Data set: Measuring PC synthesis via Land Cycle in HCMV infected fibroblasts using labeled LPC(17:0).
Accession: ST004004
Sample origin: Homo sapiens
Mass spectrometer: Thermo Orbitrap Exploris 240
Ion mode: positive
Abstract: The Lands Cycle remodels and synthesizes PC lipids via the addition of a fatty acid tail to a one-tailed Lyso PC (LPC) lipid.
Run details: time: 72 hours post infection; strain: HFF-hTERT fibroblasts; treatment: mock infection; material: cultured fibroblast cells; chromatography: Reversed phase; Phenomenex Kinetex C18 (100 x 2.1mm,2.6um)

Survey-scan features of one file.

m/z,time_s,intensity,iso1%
834.523,418,4.3e5,-
934.548,418,2.2e5,-
861.546,418,1.0e5,-
460.306,418,1.0e5,-
607.434,418,3.9e5,40
1054.725,418,3.1e5,44
911.638,418,2.4e5,65
1076.708,418,2.4e5,53
795.564,418,2.3e5,-
760.582,418,1.6e5,-
582.550,418,1.2e5,-
549.488,418,9.7e4,-
700.253,418,9.7e4,-
895.610,419,3.6e5,-
752.594,419,3.1e5,-
702.588,419,3.0e5,-
613.515,419,2.4e5,-
877.580,419,2.3e5,-
823.600,419,2.1e5,-
916.593,419,1.8e5,-
834.240,419,1.7e5,-
644.574,419,7.6e4,-
497.382,419,7.4e4,-
569.478,419,2.3e5,-
695.538,419,2.3e5,-
694.618,419,2.0e5,-
839.557,419,1.6e5,-
668.583,419,1.6e5,-
638.608,420,4.1e5,41
385.347,420,2.5e5,-
827.555,420,2.0e5,-
779.537,420,1.9e5,-
368.389,420,1.6e5,-
844.544,420,1.3e5,-
617.550,421,3.7e5,-
823.527,421,3.6e5,-
839.514,421,1.9e5,-
774.504,421,3.3e5,59
965.617,421,1.4e5,-
422.217,421,1.1e5,-
811.601,423,3.4e5,-
825.539,423,2.4e5,-
806.490,423,1.1e5,-
818.569,423,3.2e5,60
750.505,423,2.9e5,-
719.629,423,2.8e5,-
696.577,423,2.2e5,-
792.610,423,1.6e5,-
453.394,423,1.5e5,-
1251.830,424,3.8e5,70
912.642,424,1.4e5,-
1466.909,425,3.7e5,86
801.546,425,2.4e5,-
820.508,425,1.9e5,-
530.422,425,1.8e5,-
429.089,425,1.6e5,-
596.565,425,1.6e5,-
828.559,425,1.3e5,-
489.416,425,1.1e5,-
404.207,426,3.1e5,-
933.626,426,3.1e5,-
805.575,426,3.1e5,-
832.241,426,2.3e5,-
1483.936,426,2.2e5,-
398.363,426,2.0e5,-
359.204,426,1.7e5,-
678.506,426,3.7e5,-
779.540,426,3.7e5,-
497.358,426,3.1e5,-
865.704,426,3.0e5,-
466.259,426,2.9e5,-
838.558,426,2.7e5,-
1432.040,426,2.5e5,121
496.361,426,1.7e5,-
761.490,427,2.8e5,-
1259.798,427,2.8e5,-
748.512,428,2.6e5,-
437.273,428,1.9e5,-
663.453,428,1.7e5,-
817.642,428,1.5e5,-
419.262,428,1.4e5,-
932.622,428,4.3e5,-
704.558,428,3.8e5,-
502.352,428,3.1e5,-
612.182,428,3.0e5,-
554.514,428,2.9e5,-
464.264,428,2.3e5,-
679.510,428,1.9e5,-
833.241,428,1.8e5,-
377.215,428,1.8e5,-
815.561,429,4.3e5,-
810.526,429,2.7e5,-
687.202,429,2.2e5,-
821.587,429,4.3e5,-
796.527,429,2.4e5,-
838.511,429,2.0e5,-
520.436,429,1.7e5,-
507.497,429,1.4e5,-
802.559,430,3.0e5,-
644.571,431,3.3e5,-
